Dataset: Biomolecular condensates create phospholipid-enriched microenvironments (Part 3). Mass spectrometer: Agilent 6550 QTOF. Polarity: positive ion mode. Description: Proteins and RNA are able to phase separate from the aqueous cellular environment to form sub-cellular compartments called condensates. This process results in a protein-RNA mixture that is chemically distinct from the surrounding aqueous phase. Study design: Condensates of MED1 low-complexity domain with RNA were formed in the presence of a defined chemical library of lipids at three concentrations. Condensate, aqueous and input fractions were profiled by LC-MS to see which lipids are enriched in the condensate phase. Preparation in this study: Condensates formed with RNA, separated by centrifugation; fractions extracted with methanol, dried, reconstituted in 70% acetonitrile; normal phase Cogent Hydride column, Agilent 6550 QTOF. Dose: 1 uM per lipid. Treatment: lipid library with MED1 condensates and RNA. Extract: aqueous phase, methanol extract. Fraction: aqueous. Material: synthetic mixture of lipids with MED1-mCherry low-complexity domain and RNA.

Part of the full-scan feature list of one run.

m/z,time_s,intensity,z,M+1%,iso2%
95.080,1622,2.2e4,-,-,-
333.162,1622,2.1e4,-,-,-
205.081,1622,2.0e4,-,-,-
214.085,1622,1.9e4,-,-,-
123.039,1622,1.7e4,-,-,-
270.200,1622,1.7e4,-,-,-
155.101,1622,1.7e4,-,-,-
171.096,1622,1.7e4,-,-,-
247.220,1622,1.6e4,-,-,-
289.243,1622,1.5e4,-,-,-
109.096,1622,1.4e4,-,-,-
258.170,1622,1.4e4,-,-,-
340.209,1622,1.3e4,-,-,-
167.101,1622,1.3e4,-,-,-
240.161,1622,1.2e4,-,-,-
254.142,1622,1.2e4,-,-,-
251.123,1622,1.2e4,-,-,-
177.051,1622,1.1e4,-,-,-
211.126,1622,1.1e4,-,-,-
279.224,1622,9.8e3,-,-,-
111.075,1622,9.8e3,-,-,-
283.265,1623,1.4e4,-,-,-
95.086,1624,2.2e4,-,-,-
149.054,1625,4.3e4,-,-,-
335.227,1625,3.2e4,-,-,-
171.133,1625,1.7e4,-,-,-
123.075,1625,1.3e4,-,-,-
281.169,1625,1.2e4,-,-,-
247.088,1625,1.2e4,-,-,-
177.121,1625,1.2e4,-,-,-
268.222,1625,1.1e4,-,-,-
99.045,1627,1.1e4,-,-,-
160.061,1628,4.4e4,-,-,-
189.089,1628,2.6e4,-,-,-
143.107,1628,1.1e4,-,-,-
316.084,1629,3.2e4,-,-,-
239.128,1629,2.3e4,-,-,-
171.140,1629,2.2e4,-,-,-
287.237,1629,1.6e4,-,-,-
227.130,1629,1.4e4,-,-,-
247.095,1629,1.3e4,-,-,-
173.089,1629,1.2e4,-,-,-
197.120,1629,9.9e3,-,-,-
137.097,1629,9.3e3,-,-,-
149.053,1632,4.3e4,-,-,-
215.122,1632,4.2e4,-,-,-
163.033,1632,3.4e4,-,-,-
195.095,1632,3.3e4,-,-,-
107.043,1632,3.1e4,-,-,-
335.227,1632,3.1e4,-,-,-
345.064,1632,2.5e4,-,-,-
255.152,1632,2.3e4,-,-,-
331.095,1632,2.2e4,-,-,-
269.241,1632,2.1e4,-,-,-
347.177,1632,2.1e4,-,-,-
344.109,1632,1.9e4,-,-,-
179.064,1632,1.5e4,-,-,-
265.207,1632,1.4e4,-,-,-
268.221,1632,1.2e4,-,-,-
338.227,1634,2.7e4,-,-,-
241.210,1634,2.4e4,-,-,-
306.124,1634,2.3e4,-,-,-
187.090,1634,2.3e4,-,-,-
303.194,1634,2.0e4,-,-,-
310.119,1634,1.9e4,-,-,-
258.170,1634,1.5e4,-,-,-
201.082,1634,1.4e4,-,-,-
123.074,1634,1.4e4,-,-,-
217.115,1634,1.2e4,-,-,-
173.081,1634,1.2e4,-,-,-
327.201,1636,3.3e4,-,-,-
323.129,1636,3.2e4,-,-,-
219.167,1636,3.1e4,-,-,-
211.092,1636,1.7e4,-,-,-
171.095,1636,1.7e4,-,-,-
109.095,1636,1.6e4,-,-,-
239.192,1636,1.5e4,-,-,-
195.168,1636,1.4e4,-,-,-
245.182,1636,1.1e4,-,-,-
163.105,1636,1.1e4,-,-,-
261.102,1637,3.1e4,-,-,-
137.054,1637,2.8e4,-,-,-
213.142,1637,2.3e4,-,-,-
210.187,1637,2.2e4,-,-,-
267.187,1637,2.0e4,-,-,-
247.124,1637,1.9e4,-,-,-
195.131,1637,1.9e4,-,-,-
193.116,1637,1.7e4,-,-,-
223.118,1637,1.6e4,-,-,-
201.106,1637,1.3e4,-,-,-
253.209,1637,1.2e4,-,-,-
371.254,1637,1.1e4,-,-,-
215.156,1637,1.1e4,-,-,-
249.215,1638,3.9e4,-,-,-
141.085,1638,3.7e4,-,-,-
204.108,1638,3.5e4,-,-,-
155.064,1638,3.4e4,-,-,-
162.093,1638,3.0e4,-,-,-
227.153,1638,3.0e4,-,-,-
163.069,1638,2.6e4,-,-,-
342.220,1638,2.5e4,-,-,-
205.152,1638,2.3e4,-,-,-
291.260,1638,2.3e4,-,-,-
191.100,1638,2.2e4,-,-,-
219.097,1638,1.8e4,-,-,-
153.084,1638,1.8e4,-,-,-
123.038,1638,1.7e4,-,-,-
175.105,1638,1.7e4,-,-,-
289.242,1638,1.6e4,-,-,-
236.091,1638,1.5e4,-,-,-
242.169,1638,1.5e4,-,-,-
181.116,1638,1.4e4,-,-,-
358.218,1638,1.4e4,-,-,-
340.208,1638,1.4e4,-,-,-
270.169,1638,1.1e4,-,-,-
232.148,1638,1.1e4,-,-,-
267.224,1638,1.1e4,-,-,-
229.173,1638,1.0e4,-,-,-
177.082,1640,3.2e4,-,-,-
189.081,1640,2.5e4,-,-,-
282.273,1640,2.4e4,-,-,-
356.238,1640,2.3e4,-,-,-
183.095,1640,2.1e4,-,-,-
420.327,1640,2.1e4,-,-,-
127.069,1640,2.0e4,-,-,-
287.230,1640,1.6e4,-,-,-
279.262,1640,1.6e4,-,-,-
247.199,1640,1.4e4,-,-,-
227.122,1640,1.4e4,-,-,-
247.087,1640,1.4e4,-,-,-
177.121,1640,1.2e4,-,-,-
229.082,1640,1.2e4,-,-,-
133.044,1640,1.1e4,-,-,-
281.203,1640,1.0e4,-,-,-
207.168,1641,1.8e4,-,-,-
270.200,1641,1.8e4,-,-,-
280.157,1641,1.6e4,-,-,-
253.171,1641,1.5e4,-,-,-
256.184,1641,1.5e4,-,-,-
292.192,1641,1.3e4,-,-,-
179.100,1641,1.3e4,-,-,-
275.158,1641,1.2e4,-,-,-
314.090,1641,1.2e4,-,-,-
211.162,1641,1.2e4,-,-,-
109.059,1641,1.1e4,-,-,-
121.044,1641,1.0e4,-,-,-
190.100,1641,1.0e4,-,-,-
314.097,1642,1.3e4,-,-,-
261.186,1643,1.0e4,-,-,-
269.168,1644,4.0e4,-,-,-
249.178,1644,3.7e4,-,-,-
370.252,1644,3.3e4,-,-,-
316.077,1644,3.2e4,-,-,-
224.122,1644,3.2e4,-,-,-
138.085,1644,2.7e4,-,-,-
322.231,1644,2.6e4,-,-,-
132.059,1644,2.1e4,-,-,-
95.080,1644,2.1e4,-,-,-
299.156,1644,2.1e4,-,-,-
46.060,1644,2.1e4,-,-,-
210.115,1644,1.6e4,-,-,-
247.219,1644,1.5e4,-,-,-
282.238,1644,1.4e4,-,-,-
99.038,1644,1.1e4,-,-,-
267.152,1645,4.5e4,-,-,-
267.117,1645,4.3e4,-,-,-
285.164,1645,2.9e4,-,-,-
341.191,1645,2.4e4,-,-,-
213.179,1645,2.2e4,-,-,-
155.100,1645,1.7e4,-,-,-
185.147,1645,1.5e4,-,-,-
167.100,1645,1.3e4,-,-,-
273.214,1645,1.3e4,-,-,-
261.215,1645,1.3e4,-,-,-
102.085,1645,1.1e4,-,-,-
281.250,1649,1.0e4,-,-,-
253.247,1649,9.8e3,-,-,-
275.257,1650,1.2e4,-,-,-
384.261,1650,1.0e4,-,-,-
191.144,1650,1.0e4,-,-,-
267.232,1651,1.2e4,-,-,-
177.057,1651,1.1e4,-,-,-
269.209,1651,1.0e4,-,-,-
339.226,1651,9.8e3,-,-,-
313.147,1653,1.0e4,-,-,-
249.147,1655,1.1e4,-,-,-
228.234,1656,1.1e4,-,-,-
199.097,1657,1.0e4,-,-,-
229.180,1660,1.1e4,-,-,-
223.098,1660,1.1e4,-,-,-
190.108,1660,1.0e4,-,-,-
219.105,1661,1.9e4,-,-,-
97.065,1661,1.0e4,-,-,-
449.290,1662,1.1e4,-,-,-
159.103,1662,9.5e3,-,-,-
143.107,1663,1.1e4,-,-,-
281.211,1663,1.0e4,-,-,-
270.144,1663,1.0e4,-,-,-
275.238,1667,1.3e4,-,-,-
197.119,1667,1.1e4,-,-,-
